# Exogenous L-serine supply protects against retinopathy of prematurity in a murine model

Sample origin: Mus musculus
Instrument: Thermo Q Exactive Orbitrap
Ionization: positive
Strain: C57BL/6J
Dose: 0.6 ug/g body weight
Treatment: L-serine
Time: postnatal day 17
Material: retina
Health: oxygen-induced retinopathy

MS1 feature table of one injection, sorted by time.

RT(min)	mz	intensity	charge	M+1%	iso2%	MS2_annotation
2.80	308.0426	1.3e6	1	10	39
2.80	284.1881	8.9e5	1	11	-
2.80	584.3960	8.1e5	1	22	6
2.80	832.5830	8.1e5	1	50	-
2.80	301.2146	7.7e5	1	14	5
2.80	764.5205	6.9e5	1	50	11
2.80	567.3695	4.4e5	1	25	-
2.80	312.3249	2.8e5	1	21	-
2.80	344.0749	2.5e5	1	11	49
2.80	730.5369	2.5e5	1	51	-
2.80	748.5257	2.5e5	1	44	-
2.86	184.0727	6.3e5	1	6	-
2.86	284.2938	3.4e5	1	18	-
2.86	183.1738	2.6e5	1	10	-
2.89	452.3205	1.9e6	1	24	3
2.89	387.0100	4.9e5	-	-	-
2.89	281.1408	4.1e5	1	19	-
2.89	285.2203	3.2e5	1	21	-
2.91	393.2845	3.4e6	1	20	2
2.91	376.2581	2.7e6	1	19	2
2.91	302.9162	3.1e5	-	-	-
2.94	149.0228	1.6e7	1	9	1
2.94	177.0540	5.4e6	1	10	-
2.94	223.0957	1.9e6	1	12	-
2.94	190.0492	6.3e5	-	-	-
2.94	121.0283	3.9e5	-	-	-
2.96	260.1669	3.9e5	1	14	-
2.96	787.6021	3.2e5	-	-	-
3.00	228.1950	2.1e6	1	12	-	C13H26NO2+
3.00	98.0715	7.3e5	-	-	-
3.00	246.1511	5.7e5	-	-	-
3.00	235.1797	4.1e5	-	-	-
3.00	110.0713	3.8e5	-	-	-
3.00	112.0869	3.7e5	-	-	-
3.00	158.1534	3.6e5	1	13	-
3.00	97.0763	3.2e5	-	-	-
3.00	137.0818	3.0e5	-	-	-
3.00	122.0711	2.8e5	-	-	-
3.00	140.0814	2.6e5	-	-	-
3.00	172.1690	2.5e5	-	-	-
3.02	214.1792	2.8e5	-	-	-
3.04	235.0893	7.3e5	1	13	10
3.06	238.0983	1.8e8	1	14	34	Ketamine, C13H16ClNO [M+H]+
3.06	220.0880	3.4e6	1	12	28
3.06	786.5986	6.8e5	-	-	-
3.06	152.0256	5.0e5	1	14	37
3.06	240.0274	3.8e5	-	-	-
3.06	290.1408	2.9e5	-	-	-
3.09	125.0150	1.4e7	1	7	33	C7H6Cl+
3.09	207.0563	1.1e7	1	10	28
3.09	760.5828	5.5e6	1	47	10	PC 34:1, C42H82NO8P [M+H]+
3.09	179.0615	4.1e6	1	11	29
3.09	734.5674	4.1e6	1	43	10
3.09	174.1305	3.7e6	1	7	4
3.09	238.1640	1.1e6	1	15	34
3.09	341.0400	8.5e5	1	9	45
3.09	166.0412	7.7e5	1	16	39
3.09	163.0303	6.0e5	1	10	39
3.09	792.5514	5.8e5	-	-	-
3.09	189.0458	4.9e5	-	-	-
3.09	165.0096	4.7e5	-	-	-
3.09	279.1249	3.7e5	-	-	-
3.09	89.0389	3.1e5	-	-	-
3.09	165.0459	2.8e5	-	-	-
3.09	190.1252	2.5e5	-	-	-
3.12	172.1148	7.8e6	1	7	4
3.12	254.0931	2.4e6	1	14	29
3.12	116.0528	1.4e6	1	6	-
3.12	216.1951	5.2e5	1	15	-
3.14	224.0828	1.6e7	1	11	31	C12H15ClNO+
3.14	277.0783	5.4e5	1	11	52
3.17	331.2036	5.1e6	1	15	4
3.17	335.2107	5.9e5	1	13	-
3.17	400.3408	4.7e5	-	-	-
3.17	238.0333	2.6e5	-	-	-
3.19	171.1486	5.2e5	1	11	-
3.19	388.2249	4.0e5	1	21	-
3.19	130.1587	3.9e5	1	8	-
3.19	703.5729	3.2e5	-	-	-
3.22	272.1303	3.8e6	1	14	4
3.22	139.1351	9.7e5	1	8	-
3.22	96.0810	5.8e5	-	-	-
3.22	276.1375	5.2e5	-	-	-
3.22	524.3697	4.5e5	1	23	-
3.22	181.0787	3.9e5	-	-	-
3.22	408.1674	3.1e5	1	18	46
3.22	568.3384	2.5e5	1	27	-
3.26	317.1882	1.4e6	1	13	4
3.26	372.3095	7.9e5	1	21	-
3.26	329.1517	4.6e5	1	17	-
3.26	251.1843	2.5e5	-	-	-
3.28	258.1149	5.0e5	1	12	-
3.28	370.2939	4.1e5	1	20	-
3.28	315.1361	2.7e5	1	14	-
3.32	496.3383	1.3e6	1	23	4	LPC 16:0, C24H50NO7P [M+H]+
3.34	344.2783	1.5e6	1	19	-
3.34	73.0653	3.1e5	-	-	-
3.36	221.1099	1.9e7	1	13	4	C12H16N2S [M+H]+
3.36	215.9777	3.1e6	1	6	6	C7H6NO3S2+
3.36	284.3301	3.5e5	1	18	-
3.39	226.1793	4.0e6	1	12	-	C13H24NO2+
3.39	244.1898	1.9e6	1	13	-
3.39	165.0209	8.2e5	1	3	-
3.39	139.1352	7.3e5	-	-	-
3.39	149.0229	7.0e5	-	-	-
3.39	189.0571	6.6e5	1	7	-
3.39	316.2471	4.8e5	-	-	-
3.39	96.0810	4.0e5	-	-	-
3.39	98.0715	3.9e5	-	-	-
3.39	193.1428	3.5e5	-	-	-
3.39	212.1638	3.1e5	-	-	-
3.39	180.1740	2.9e5	-	-	-
3.44	124.0868	4.1e5	-	-	-
3.44	324.8445	3.7e5	-	-	-
3.46	144.9817	1.0e7	1	4	47
3.46	233.9140	3.5e6	1	4	87
3.46	237.9103	6.3e5	1	5	-
3.46	103.9554	3.3e5	-	-	-
3.46	322.8463	2.8e5	-	-	-
3.46	793.5546	2.5e5	1	30	-
3.50	240.0777	1.4e6	1	11	29
3.59	270.9408	1.1e6	1	8	39
3.59	396.9005	4.3e5	1	14	47
3.63	167.9930	6.4e6	1	7	9	2-Mercaptobenzothiazole, C7H5NS2 [M+H]+
3.65	788.6138	1.9e6	-	-	-	PC 36:1, C44H86NO8P [M+H]+
3.72	136.0211	1.8e7	1	8	5
3.72	181.9722	3.6e5	1	8	9
3.72	199.9826	2.5e5	1	8	9
3.74	789.6172	8.1e5	1	26	-
3.74	762.5984	6.9e5	1	48	-
3.76	114.0913	9.9e5	-	-	-
3.89	239.1479	2.9e5	1	10	-
3.95	136.0614	3.8e5	1	6	-
3.97	298.0957	2.0e6	1	10	4	C11H15N5O3S [M+H]+
3.97	233.9139	6.3e5	-	-	-
4.08	382.9786	3.0e5	-	-	-
4.17	256.2624	3.0e5	-	-	-
4.23	195.1220	3.6e5	1	8	-
4.23	162.0578	2.5e5	-	-	-
4.32	320.0424	1.1e6	1	11	47
4.34	233.0159	6.4e5	1	7	39
4.37	128.0526	3.5e5	1	6	4
4.49	123.0792	7.3e5	-	-	-
4.49	124.0520	4.7e5	-	-	-
4.49	123.0297	4.6e5	-	-	-
4.51	98.0715	1.1e6	1	3	-
4.51	101.0711	5.5e5	-	-	-
4.51	73.0765	4.6e5	-	-	-
4.51	75.0557	3.9e5	-	-	-
4.51	112.0870	3.0e5	-	-	-
4.51	87.0556	3.0e5	-	-	-
4.56	123.0299	1.5e6	-	-	-
4.58	123.0309	1.4e6	1	8	-
4.58	250.0924	7.9e5	1	12	-
4.62	79.0417	3.1e5	-	-	-
4.62	206.1378	2.9e5	1	12	-
4.64	123.0549	2.0e8	1	7	-
4.64	80.0499	2.2e6	1	5	-
4.64	124.0521	1.4e6	1	7	-
4.64	119.0604	1.1e6	1	8	-
4.68	96.0446	6.1e5	-	-	-
4.70	123.0305	1.6e6	1	8	-
4.70	151.0959	4.2e5	1	7	-
4.74	98.0715	1.0e6	-	-	-
4.74	123.0801	6.4e5	-	-	-
4.74	112.0870	5.9e5	-	-	-
4.74	97.0763	5.5e5	-	-	-
4.74	110.0713	5.1e5	-	-	-
4.74	124.0867	4.7e5	1	7	-
4.74	83.0608	3.7e5	-	-	-
4.74	140.0814	3.5e5	-	-	-
4.74	137.0818	3.3e5	-	-	-
4.78	123.0805	6.5e5	-	-	-
5.03	153.0653	1.1e6	1	6	-
5.18	98.0715	1.2e6	-	-	-
5.18	101.0711	6.3e5	-	-	-
5.18	112.0870	3.5e5	-	-	-
5.18	140.0814	3.3e5	-	-	-
5.18	117.0658	2.9e5	-	-	-
5.18	87.0557	2.9e5	-	-	-
5.18	102.0663	2.9e5	-	-	-
5.18	110.0714	2.5e5	-	-	-
5.25	260.1845	8.1e5	1	11	-
5.25	235.9120	5.6e5	-	-	-
5.43	302.9161	9.6e5	1	3	51
5.46	165.0208	5.2e5	-	-	-
5.46	113.0346	4.5e5	1	3	-
5.50	223.9488	2.0e6	1	4	44
5.50	271.9519	6.0e5	1	5	41
5.50	189.0570	4.1e5	-	-	-
5.68	146.0265	4.3e5	-	-	-
5.74	192.9847	1.1e6	1	4	42
5.74	130.0860	3.0e5	1	7	-
5.77	239.9801	6.9e5	1	5	38
5.81	191.0477	1.4e7	1	6	4	C6H11N2O3S+
5.81	213.0295	3.2e5	1	7	-
5.87	100.0217	3.3e5	1	5	-
5.94	88.0219	7.9e6	1	3	5
5.94	136.0225	5.5e5	1	6	-
5.94	92.0372	4.4e5	-	-	-
5.94	268.1812	3.1e5	1	13	-
5.96	138.0337	2.4e6	1	1	4
6.02	134.0267	1.5e7	1	4	1
6.02	91.0256	1.1e6	-	-	-
6.04	268.1028	5.7e7	1	11	1	Adenosine, C10H13N5O4 [M+H]+
6.04	136.0613	1.1e7	1	5	-
6.06	269.1003	7.1e5	1	8	-
6.13	268.0240	3.5e5	1	12	-
6.15	246.1691	1.3e7	1	13	-
6.17	235.9120	5.4e5	-	-	-
6.17	139.0498	3.4e5	1	7	-
6.19	121.0395	6.8e5	1	5	-
6.23	233.9139	5.7e5	-	-	-
6.38	184.0961	2.9e5	-	-	-
6.40	221.1204	1.2e6	1	8	-
6.40	202.1065	6.5e5	-	-	-
6.51	220.1170	1.3e7	-	-	-	pantothenic acid, C9H17NO5 [M+H]+
6.51	242.0989	3.6e6	1	8	1
6.51	258.0728	3.2e5	-	-	-
6.57	136.0613	1.5e7	1	5	-
6.64	130.1587	3.6e7	1	0	-
6.64	131.1620	3.1e6	1	3	-
6.68	130.1323	2.9e5	1	9	-
6.73	113.0346	2.7e6	1	4	1
6.73	166.0717	1.4e6	1	5	-
6.73	267.0576	3.2e5	1	10	-
6.73	130.1317	3.0e5	1	9	-
6.73	126.0661	3.0e5	1	5	-
6.92	104.0707	3.9e5	-	-	-
7.09	137.0164	1.0e6	1	7	-
7.09	137.0749	9.6e5	1	6	-
7.11	232.1534	2.1e7	1	11	1	C11H22NO4+
7.11	159.0271	6.8e6	1	5	-
7.11	175.0010	1.4e6	1	5	6
7.11	273.0831	5.3e5	1	12	-
7.13	137.0453	1.2e8	1	6	-
7.13	114.0662	2.0e7	1	4	-
7.13	138.0424	1.7e6	1	5	-
7.13	150.1120	1.3e6	1	6	-
7.13	295.0651	1.1e6	1	10	-
7.13	119.0352	6.4e5	-	-	-
7.13	110.0350	4.9e5	1	4	-
7.13	250.1036	4.1e5	-	-	-
7.13	182.1030	3.2e5	1	8	-
7.22	302.1236	1.4e6	1	15	-
7.22	137.0740	1.1e6	-	-	-
7.24	312.1507	4.6e5	-	-	-
7.27	137.0170	4.5e5	-	-	-
7.29	276.1794	6.5e5	1	16	-
7.33	120.0806	2.5e7	1	9	-	C8H10N+
7.33	166.0856	2.3e7	1	10	-	C9H12NO2+
7.33	176.1128	9.2e6	1	0	-
7.33	118.0651	1.1e6	1	7	-
7.33	175.1095	7.5e5	-	-	-
7.33	128.1011	6.5e5	-	-	-
7.33	168.0683	5.7e5	-	-	-
7.33	91.0546	2.8e5	1	8	-
7.35	129.1044	8.8e6	-	-	-
7.35	103.0544	2.9e6	1	7	-
7.35	111.0811	9.2e5	-	-	-
7.35	124.0851	2.7e5	1	5	6
7.45	219.0967	8.2e5	1	7	-
7.45	114.0913	6.1e5	-	-	-
7.52	122.0810	1.4e6	1	4	-
7.52	241.0785	4.1e5	-	-	-
7.57	112.0506	3.4e6	1	3	-
7.59	291.0688	3.7e6	1	9	1
7.59	130.0497	2.9e6	1	4	-
7.59	84.0448	6.3e5	1	4	-
7.59	137.0161	4.9e5	-	-	-
7.61	307.0428	2.4e6	1	9	-
7.61	559.1494	1.5e6	1	21	4
7.61	575.1234	2.8e5	1	25	7
7.61	228.0970	2.6e5	1	11	-
7.65	137.0738	7.3e5	-	-	-
7.65	137.0154	5.8e5	-	-	-
7.72	137.0169	5.9e5	-	-	-
7.72	121.0720	3.1e5	-	-	-
7.80	537.1674	6.3e6	1	18	3
7.82	137.0453	1.2e8	1	6	-
7.82	269.0869	1.5e7	1	10	1
7.82	138.0425	1.6e6	1	5	-
7.82	110.0350	8.4e5	1	5	1
7.82	119.0352	6.5e5	1	5	-
7.82	186.0866	3.8e5	-	-	-
8.00	141.0654	1.0e6	1	6	-
8.00	95.0607	2.6e5	-	-	-
8.04	132.1016	2.0e7	1	7	-
8.04	86.0968	8.8e6	1	0	-
8.04	139.1185	5.3e6	1	0	-
8.04	92.1105	2.3e6	-	-	-
8.04	112.0506	8.7e5	1	4	-
8.04	87.1002	4.6e5	-	-	-
8.06	291.0688	3.4e6	1	9	1
8.09	189.0862	1.1e6	1	6	-
8.09	189.0570	2.9e5	-	-	-
8.13	138.0545	3.0e5	1	8	-
8.21	122.0811	1.1e6	1	3	-
8.28	218.1378	1.4e7	1	11	1
8.28	233.9139	5.9e5	-	-	-
8.28	235.9121	5.2e5	1	5	19
8.28	198.0866	2.6e5	1	8	-
8.28	85.0288	2.5e5	1	5	-
8.30	144.9817	5.2e6	1	3	46
8.33	162.1131	2.6e5	-	-	-
8.38	188.0699	1.5e7	1	11	-
8.38	205.0963	8.4e6	1	11	-	Tryptophan, C11H12N2O2 [M+H]+
8.38	146.0596	1.2e6	1	7	-
8.38	118.0651	8.1e5	1	8	-
8.38	144.0804	6.1e5	1	8	-
8.38	227.0781	5.0e5	1	10	-
8.38	159.0913	4.4e5	1	9	-
8.40	132.0805	3.4e5	1	8	-
8.42	73.0765	5.0e5	-	-	-
8.42	98.0715	4.2e5	-	-	-
8.44	162.0754	3.7e7	1	7	1	Glutamic acid gamma methyl ester, C6H11NO4 [M+H]+
8.44	130.0496	7.3e6	1	4	-
8.44	84.0448	6.0e6	-	-	-
8.44	116.0706	3.4e6	1	4	-
8.44	145.0491	2.4e6	1	5	1
8.47	135.0298	3.1e5	-	-	-
8.49	356.1452	2.7e5	1	16	-
8.55	132.1016	9.5e6	1	6	-
8.55	86.0968	6.7e6	1	5	-
8.55	139.1186	5.6e6	1	0	-
8.55	92.1105	4.0e6	-	-	-
8.55	153.0533	7.4e5	-	-	-
8.55	152.0899	3.8e5	1	6	-
8.60	152.0561	4.4e7	1	6	-
8.60	174.0380	4.1e6	1	4	-
8.60	190.0118	1.3e6	1	6	6
8.60	135.0298	8.5e5	1	4	-
8.60	627.1853	3.9e5	1	21	-
8.62	325.0868	8.5e5	1	10	-
8.62	110.0350	3.0e5	-	-	-
8.62	153.0402	2.5e5	1	4	-
8.67	150.0579	2.3e7	1	5	-
8.67	133.0315	9.6e6	1	4	4
8.67	156.0716	8.2e6	-	-	-
8.67	138.0482	3.1e6	-	-	-
8.67	104.0530	2.8e6	1	4	3
8.67	102.0552	4.2e5	1	4	-
8.67	87.0267	3.6e5	-	-	-
8.67	152.0225	3.2e5	1	7	-
8.67	158.0674	3.2e5	-	-	-
8.67	155.0683	3.1e5	-	-	-
8.69	109.0634	7.8e5	-	-	-
8.71	395.1410	4.5e5	1	14	-
8.76	124.0868	5.7e5	1	4	-
8.78	487.1769	1.3e6	1	16	3
8.78	158.1170	1.2e6	1	6	-
8.78	266.0737	6.5e5	1	8	-
8.78	282.0476	2.6e5	1	8	5
8.80	139.0498	9.0e6	1	6	-	Urocanic acid, C6H6N2O2 [M+H]+
8.80	121.0396	5.1e5	1	4	-
8.82	244.0919	3.1e6	1	9	1
8.85	112.0506	1.3e7	1	5	-
8.89	229.1538	8.0e5	1	9	-
8.91	241.1537	1.6e6	1	11	-
8.94	165.0209	8.4e5	1	3	3
8.94	189.0571	6.7e5	1	6	3
8.94	120.0111	3.1e5	-	-	-
8.98	141.0654	3.1e6	1	5	-
8.98	123.0552	1.5e6	1	5	-
9.00	262.1639	2.0e6	1	10	1	CAR 5:0;O, C12H23NO5 [M+H]+
9.00	166.0718	4.9e5	1	5	-
9.00	268.1029	4.0e5	-	-	-
9.05	152.0221	3.2e5	-	-	-
9.05	152.0894	2.9e5	1	7	3
9.05	589.1711	2.7e5	1	25	-
9.10	152.0219	4.5e5	1	6	-
9.10	279.1000	3.4e5	1	10	5
9.10	119.0161	2.6e5	-	-	-
9.12	153.0533	9.1e5	1	5	-
9.14	152.0561	5.4e7	1	5	-
9.14	284.0977	2.8e7	1	11	1	C10H14N5O5+
9.14	135.0298	1.9e6	1	4	-
9.14	168.0683	7.2e5	-	-	-
9.14	110.0350	4.6e5	1	4	-
9.14	133.0605	3.8e5	-	-	-
9.14	115.0502	3.7e5	1	6	-
9.14	291.1173	3.5e5	1	11	-
9.16	567.1892	9.3e5	1	17	3
9.18	153.0402	4.6e5	1	6	-
9.18	152.0901	4.3e5	1	6	-
9.18	285.0952	3.3e5	-	-	-
9.29	144.1015	4.4e6	1	7	1
9.29	306.0796	1.9e6	1	9	1
9.29	322.0536	1.1e6	1	9	6
9.29	187.1071	3.3e5	1	8	-
9.33	84.0812	7.7e5	1	5	-
9.35	130.0860	2.3e6	1	5	-
9.42	204.0677	6.5e5	-	-	-
9.44	204.1749	2.8e6	1	9	-
9.44	118.1091	8.6e5	-	-	-
9.48	118.0626	1.2e6	1	6	-
9.51	85.0288	7.5e6	1	4	-
9.51	145.0491	8.2e5	1	6	-
9.51	127.0500	4.9e5	-	-	-
9.53	204.1221	3.6e8	1	10	1	Acetylcarnitine, C9H17NO4 [M+H]+
